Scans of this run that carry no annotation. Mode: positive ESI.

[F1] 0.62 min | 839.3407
strong (>30%): 453.1642
medium (5-30%): 425.1363 839.3304
weak (<5%): 414.2036 414.2246

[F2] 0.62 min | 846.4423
strong (>30%): 415.2109 432.2372
medium (5-30%): 846.4422 119.0852 281.1381
weak (<5%): 135.0795 295.1176 397.2002

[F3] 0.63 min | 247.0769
strong (>30%): 247.0774 91.0558
medium (5-30%): 155.0160 230.1597 65.0402 139.0213
weak (<5%): 212.1288 230.1886 194.1729 121.0031 104.9940

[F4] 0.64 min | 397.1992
strong (>30%): 119.0850 397.1979
medium (5-30%): 149.0222 277.1035 336.9742 337.0468 337.0779 256.9573 243.1504 380.2049 380.2937 135.0794 350.9494 173.0929
weak (<5%): 243.1317 171.1132 380.2290 150.0307

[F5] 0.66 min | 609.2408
strong (>30%): 195.0360 609.2379
medium (5-30%): 116.9683
weak (<5%): 134.9790 415.2169 152.9905

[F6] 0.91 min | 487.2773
strong (>30%): 487.2774
medium (5-30%): 59.0629 434.3116 427.1647
weak (<5%): 232.9828 427.0081 469.3116 73.0789 429.2199 329.2109 434.3690 187.0542 324.9122 281.2377 146.8726 469.3780 195.0346 426.9868

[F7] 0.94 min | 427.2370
strong (>30%): 427.2351
medium (5-30%): 59.0625 232.9910 410.3221
weak (<5%): 391.3115 366.9910 363.3325 344.9756 297.1439 363.3098 322.9628 390.9955 262.9806 368.0070 344.9983 391.3348 298.1263 284.1805

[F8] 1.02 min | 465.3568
strong (>30%): 447.3427 385.2835 404.9786 279.2322 429.3329 263.1309
medium (5-30%): 401.3608 195.0304 393.3150 315.2222 405.1523 430.3512 405.2424 405.0009 401.3311 199.1452 298.9806 119.0840

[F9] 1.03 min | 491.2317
strong (>30%): 491.2272 59.0617
medium (5-30%): 371.2040 368.9984 473.3798 432.2115 455.3560 431.3545 386.9907 473.3409 387.2558 371.1483 297.1070
weak (<5%): 146.9769 195.0390 133.0666 201.1639 431.1655

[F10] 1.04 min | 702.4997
strong (>30%): 702.5034
medium (5-30%): 685.4666
weak (<5%): 605.4515 642.3099 133.0819 233.1732 117.0903 685.3816 605.4185 576.9154 503.3070 203.1253 184.0697 175.1286 349.2617

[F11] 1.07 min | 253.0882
strong (>30%): 195.0354 116.9678 59.0619
medium (5-30%): 253.0888 134.9776 88.9375
weak (<5%): 114.9531 152.9894

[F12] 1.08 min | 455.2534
strong (>30%): 455.2528 59.0625
weak (<5%): 394.9924 263.1293 397.2002 261.1112 438.3801 395.0892

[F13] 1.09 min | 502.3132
strong (>30%): 485.3715 88.0774 415.2274 133.1013 119.0892 281.2519 502.3202 467.3775 421.3654 420.2057
medium (5-30%): 466.3818 420.1820 415.2061 169.1425 169.1266 449.3607 109.1045 59.0638

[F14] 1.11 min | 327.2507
strong (>30%): 327.2549
medium (5-30%): 152.0622 233.0353 215.0289 228.0779 67.0595 215.0122 59.0634 168.0596
weak (<5%): 83.0865 123.0790 215.0353 197.0776 57.0738 235.1572 228.0929 55.0591 151.0523

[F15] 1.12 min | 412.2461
strong (>30%): 412.2444 100.1133 352.0392 293.0038 232.9824 359.2833
medium (5-30%): 217.0181 377.3063 233.0077 377.2835 248.0974 352.0497 395.3896
weak (<5%): 83.0854 149.0185 148.8876 341.2771 310.9736

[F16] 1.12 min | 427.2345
strong (>30%): 427.2294 59.0623
medium (5-30%): 232.9969 262.9780 232.9689 323.0276
weak (<5%): 233.0249 344.9763

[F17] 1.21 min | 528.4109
strong (>30%): 528.4158 511.3965 493.3841
medium (5-30%): 475.3767 349.3109 511.3585 457.3658 387.2780 133.0826 335.2878 249.1800 351.2464 333.2430 95.0901 439.3545 263.1239 315.2313
weak (<5%): 289.2832

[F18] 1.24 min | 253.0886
strong (>30%): 195.0356 116.9682 59.0627
medium (5-30%): 253.0904 134.9782
weak (<5%): 114.9537 88.9380 152.9859 92.9318

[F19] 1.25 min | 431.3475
strong (>30%): 431.3473 59.0627
medium (5-30%): 237.0833 195.0358 116.9694
weak (<5%): 414.2910 414.3261 413.1390 413.3384 134.9803 312.3064

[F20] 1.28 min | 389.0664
strong (>30%): 195.0358 116.9681
medium (5-30%): 371.0541 389.0640
weak (<5%): 134.9766 328.9984 329.0150 114.9524 268.9478

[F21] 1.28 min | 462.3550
strong (>30%): 445.1244 341.0260 409.2993 445.3082 445.3255 223.1700 399.3287 324.9938 445.3528 453.8438 427.3276 205.1561 163.1463 221.1547 385.3126
medium (5-30%): 88.0725 187.1486 231.1786

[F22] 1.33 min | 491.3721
strong (>30%): 491.3783
medium (5-30%): 473.3674 195.0421 437.3582 184.0753 387.2512 280.9668 175.1269 299.0309 187.1469
weak (<5%): 135.0980

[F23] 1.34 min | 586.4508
strong (>30%): 586.4568
medium (5-30%): 415.2541
weak (<5%): 569.4188 177.1163 133.0853 551.4074 89.0615 392.3215 504.3021 195.0391 525.1650 569.4364 221.1347 279.2260 287.2572 526.3931

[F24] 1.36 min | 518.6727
strong (>30%): 184.0756 501.3869
medium (5-30%): 502.3275 500.3210 104.1075 104.1115 483.3030 307.2649 455.1875
weak (<5%): 199.1205 124.9982

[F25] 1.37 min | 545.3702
strong (>30%): 184.0732 527.3325
medium (5-30%): 185.0762 104.1076 124.9997 105.1115
weak (<5%): 86.0977 543.5955

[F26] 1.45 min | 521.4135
strong (>30%): 184.0737 503.3327
medium (5-30%): 185.0761 104.1075 124.9994 105.1106
weak (<5%): 338.2758 86.0973 519.6731 444.2622 258.1107 166.0634

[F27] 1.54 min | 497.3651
strong (>30%): 184.0731 185.0763
medium (5-30%): 479.3307 124.9996
weak (<5%): 86.0966 314.2764

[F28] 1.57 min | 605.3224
strong (>30%): 547.3552 605.3206 217.0168 411.0439
medium (5-30%): 317.1795 184.0721 546.3463 545.3899 529.3521
weak (<5%): 425.1573 59.0633 588.4271 195.0349 411.2480 546.3691 185.0762 104.1076 425.1328

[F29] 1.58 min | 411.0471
strong (>30%): 217.0167
medium (5-30%): 411.0433
weak (<5%): 394.3206 351.1744 235.0239 394.2141 149.0240 232.9831 59.0614 195.0420 394.3401 311.0117

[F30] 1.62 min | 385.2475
strong (>30%): 59.0626 385.2496
weak (<5%): 368.3914 58.8892 289.9417 368.3372 264.9531

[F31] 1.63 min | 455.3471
strong (>30%): 455.3510 314.2733 59.0624
weak (<5%): 261.1194 313.2798 395.0723 395.1200 321.2244 261.1044 419.3558 57.0699

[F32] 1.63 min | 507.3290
strong (>30%): 507.3288
medium (5-30%): 496.3393
weak (<5%): 459.2483 184.0737 104.1063 195.0331 421.2098 381.1931 505.7109 478.3252 505.7215 462.2725

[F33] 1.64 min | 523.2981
strong (>30%): 184.0732 523.3014
medium (5-30%): 185.0768 505.3492
weak (<5%): 124.9993 86.0970 126.0044 521.6850

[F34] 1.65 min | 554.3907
strong (>30%): 496.3393
medium (5-30%): 184.0733 554.3931 478.3300
weak (<5%): 104.1079 494.7545 313.2735

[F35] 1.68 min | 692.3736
strong (>30%): 498.3459 497.3456 692.3731
medium (5-30%): 496.3415 184.0722 632.2634 518.3268 480.3372 675.4517 589.1699
weak (<5%): 534.2943 675.4829 632.2363 528.8289 529.1578 185.0779 305.2465 496.7600

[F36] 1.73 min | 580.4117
strong (>30%): 522.3550 184.0727
medium (5-30%): 504.3434
weak (<5%): 104.1083

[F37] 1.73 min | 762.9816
strong (>30%): 762.9783
medium (5-30%): 515.3160 104.1074
weak (<5%): 478.3280 496.3374 509.2018 568.3313 760.5058 485.7719 375.2500 518.3197 184.0742 313.2727 614.2415 519.3202 515.8211 448.9986 431.1936

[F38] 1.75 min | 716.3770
strong (>30%): 522.3541
medium (5-30%): 716.3803 184.0736 504.3438
weak (<5%): 104.1077

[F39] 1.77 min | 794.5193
strong (>30%): 518.3166 734.3077 459.2453 437.2003 496.3444
medium (5-30%): 544.3391 522.3594 519.3290 184.0710 777.4354 545.3236 599.4709 545.3495 777.5120 496.3831 776.3358 485.2725 459.2717

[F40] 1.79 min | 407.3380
strong (>30%): 407.3340 282.0517 390.1250 325.1750 239.1468 208.0378 224.0626 207.0307 298.0883 356.0735 91.0576
medium (5-30%): 239.1583 133.0889 226.0470 377.6712 89.0613 223.0598 155.0097

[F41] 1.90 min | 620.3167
strong (>30%): 620.3225
medium (5-30%): 560.3021 184.0731 560.2056 104.1076 445.2008 457.1982
weak (<5%): 321.2089 504.2684 501.2299 426.3481 441.2178 162.9443 478.1950 195.0362 236.9801 618.4023 603.4341

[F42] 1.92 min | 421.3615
strong (>30%): 320.1939 421.3612 281.1545 59.0623 319.1909 380.2333
medium (5-30%): 386.3322 303.2213 184.0726 326.0510 338.2021 195.0442 240.1055 337.2023 368.3037 276.2766 338.2149 240.9854

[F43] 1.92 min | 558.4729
strong (>30%): 281.2459 317.2684 523.4322 541.4420 299.2563
medium (5-30%): 558.4751 505.4306 263.2379 245.2271 207.1745 417.2952 225.1910 189.1626
weak (<5%): 498.2453 540.3151 377.3771 83.0853 179.1413

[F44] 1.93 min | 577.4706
strong (>30%): 577.4756
medium (5-30%): 341.2687 517.2074 559.4634
weak (<5%): 195.0341 560.3082 59.0624 541.4579 165.1278 522.3448 559.3731 575.6199 559.4081 279.2346 339.2487 147.1190 349.3484 463.3737

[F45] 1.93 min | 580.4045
strong (>30%): 522.3537
medium (5-30%): 580.4045 184.0733 504.3419
weak (<5%): 104.1077

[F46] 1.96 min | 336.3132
strong (>30%): 151.0966 319.2845 336.3142
medium (5-30%): 89.0605 133.0843
weak (<5%): 195.0358 301.2851 57.0737 107.0700 123.1189 107.0811

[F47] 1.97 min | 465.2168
strong (>30%): 235.1488 448.3457 331.1382 220.1252 412.3203
medium (5-30%): 237.1620 430.3309 331.1530 119.0860 223.1453 223.1673 195.0383 225.0625 224.1646 313.1461 205.1047 447.3437 429.3476

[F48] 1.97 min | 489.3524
strong (>30%): 489.3542
medium (5-30%): 294.9956 237.0827
weak (<5%): 454.3937 428.9997 347.0183 295.0139 295.1522 265.1740 239.1607 195.0354 385.2138

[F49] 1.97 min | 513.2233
strong (>30%): 513.2215
medium (5-30%): 232.9824 319.1927 195.0351 250.9961 478.4059 184.0714
weak (<5%): 148.8935 495.3396 496.4084 461.9591 442.3831 273.1797 104.1069 496.3833 146.8702 511.7227 460.3645

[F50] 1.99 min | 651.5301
strong (>30%): 651.5251
medium (5-30%): 59.0627
weak (<5%): 457.3077 457.3271 649.4340 184.0780 633.4057 349.2144 615.3766 217.0098 591.2249 533.3447 520.4161 195.0403

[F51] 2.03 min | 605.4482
strong (>30%): 325.2114
medium (5-30%): 217.0184 411.0469
weak (<5%): 59.0638 545.2028 587.4299 569.4095 587.3094 485.2680

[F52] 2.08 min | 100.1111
strong (>30%): 55.0572 83.0872 100.1140
weak (<5%): 53.0422 83.1181

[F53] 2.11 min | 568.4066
strong (>30%): 510.3547
medium (5-30%): 184.0733 568.4081 374.3049 492.3466
weak (<5%): 59.0630 104.1077 533.4413 515.4501

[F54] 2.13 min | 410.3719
strong (>30%): 410.3749 59.0627 149.0224
medium (5-30%): 393.2295
weak (<5%): 167.0322 279.1685 261.1552 393.3321 375.2498 369.2180 279.1547 71.0876 217.0222 57.0719 309.1978 115.0749 113.1325 100.1117

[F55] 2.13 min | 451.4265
strong (>30%): 352.3207 451.4272 100.1121 59.0632
medium (5-30%): 335.2945 83.0884 335.3164 195.0364
weak (<5%): 433.3241 398.3078 433.3675 415.3396 116.9684 391.2029 279.2221 347.1790 330.9303

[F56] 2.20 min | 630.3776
strong (>30%): 630.3766 531.2728
medium (5-30%): 119.0863 100.1133 397.1991 263.1266
weak (<5%): 411.1801 133.0654 307.1176 628.3591 83.0869 235.1486 243.1020

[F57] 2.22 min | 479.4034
strong (>30%): 479.4023
medium (5-30%): 59.0633
weak (<5%): 195.0441 195.1308 314.9937

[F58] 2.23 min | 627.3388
strong (>30%): 627.3366 97.0763
medium (5-30%): 610.2664 592.4575 195.0326 610.4985 610.3058
weak (<5%): 567.2640 592.4366 591.4065 567.3699 565.2137 294.2108 239.0023 433.0282 433.3404 59.0641 596.2609

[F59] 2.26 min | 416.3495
strong (>30%): 296.1987 295.1942 356.2191
medium (5-30%): 416.3536 59.0616 399.2470 314.2144 297.2636 299.1841 314.1939 313.1963
weak (<5%): 399.2956 398.3025 381.3325 368.3187 343.1284 317.3270 313.2105

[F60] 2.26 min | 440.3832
strong (>30%): 440.3814 423.3579 241.1513 240.1513 239.1505
medium (5-30%): 339.2313 279.2154 134.0900 320.1947 387.3101 297.2259 363.1441 133.0874 405.3438 377.3262 320.2137 405.3245 177.1140

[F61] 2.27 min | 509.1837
strong (>30%): 509.1859
medium (5-30%): 223.0520 453.1154 397.0600 147.1165
weak (<5%): 104.1118 492.3041 104.1056 184.0723 321.0367 147.0181 279.1100 307.1086 335.1663 453.1352 453.1478 453.1270 185.0722

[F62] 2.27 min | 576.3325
strong (>30%): 576.3295 531.2737
medium (5-30%): 119.0856 397.1993 263.1250 133.0636
weak (<5%): 411.1773 558.4536 412.1921 456.1582 129.0536 411.2134 111.0426 307.1138 541.3477 516.2847 235.1452 145.1018

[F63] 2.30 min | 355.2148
strong (>30%): 295.1949
medium (5-30%): 313.2039 355.2185
weak (<5%): 296.1969

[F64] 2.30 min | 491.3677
strong (>30%): 491.3672
medium (5-30%): 235.0767 195.0345 433.2706 239.1646 116.9650 275.2019 116.9744
weak (<5%): 211.1294 233.9869 433.2395 435.2299 194.0480 431.1953 177.0211 175.0189 296.9980 449.1334

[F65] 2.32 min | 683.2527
strong (>30%): 427.0140 683.2549
medium (5-30%): 445.0211 324.9104 232.9836
weak (<5%): 623.3504 623.4471 589.3469 342.9182 625.3058 153.0891 294.9984 623.3277 554.8447 146.8712 623.4193 589.3255 117.1098

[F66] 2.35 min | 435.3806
strong (>30%): 59.0627 417.3375 377.1968 314.9818
medium (5-30%): 195.0347 377.1815 295.1975 389.3306 400.3474 217.0257 184.0777 327.2733 116.9694 399.3130 395.2090 314.9698 80.9488
weak (<5%): 279.2054

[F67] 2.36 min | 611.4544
strong (>30%): 295.1940 551.4323 611.4474
medium (5-30%): 576.4753 594.4815 313.2069 355.2145 558.4677 569.4476 279.2302 280.2332
weak (<5%): 404.3615 524.3632 491.2281 540.4473 558.4344 551.2354 294.2474

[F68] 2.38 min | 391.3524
strong (>30%): 391.3515 59.0632 149.0226
medium (5-30%): 331.0578 195.0412 197.0480 197.0346 116.9676 356.2867 373.0609 359.2343 330.9617
weak (<5%): 167.0343 196.0368 237.1815 374.2268 71.0885 149.0451

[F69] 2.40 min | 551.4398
strong (>30%): 534.2872 119.0867 295.1941
medium (5-30%): 184.0724 238.1654 491.2209 120.0883 237.1657 414.1985 185.0759 310.1392 297.1349 313.2061 59.0627 471.3783 295.2148
weak (<5%): 232.9817 309.1387

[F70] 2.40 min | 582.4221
strong (>30%): 524.3703
medium (5-30%): 184.0730 582.4218 506.3616
weak (<5%): 104.1074

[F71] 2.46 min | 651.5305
strong (>30%): 651.5298 184.0729
medium (5-30%): 59.0628 185.0761 457.3306
weak (<5%): 547.3590 593.4583 125.0015 547.2610 593.4744 195.0364 487.2811 546.3531 506.2818 457.3005 457.2477 457.3674 525.3704

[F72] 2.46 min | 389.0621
strong (>30%): 195.0359 116.9681
medium (5-30%): 371.0568
weak (<5%): 134.9783 152.9920 329.2239 114.9515

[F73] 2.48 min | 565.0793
strong (>30%): 371.0542 195.0383
medium (5-30%): 329.0065 548.4384 282.1641 423.7978 506.2596 423.2940 530.4286 565.0754 310.9948 494.4046 332.1609 412.3279
weak (<5%): 104.1100 530.4039 353.0380 505.2693

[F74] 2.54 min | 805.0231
strong (>30%): 805.0251
medium (5-30%): 685.4558 543.3528 547.3636
weak (<5%): 104.1085 745.4412 745.4667 621.4990 743.4759 522.2343 487.2859 564.3327 745.2315 184.0736 546.3550 463.2196 506.3673 522.8170

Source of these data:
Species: Homo sapiens
Material: fasted plasma
Method: positive mode QTOF
Clinical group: bipolar disorder (type I)
Project: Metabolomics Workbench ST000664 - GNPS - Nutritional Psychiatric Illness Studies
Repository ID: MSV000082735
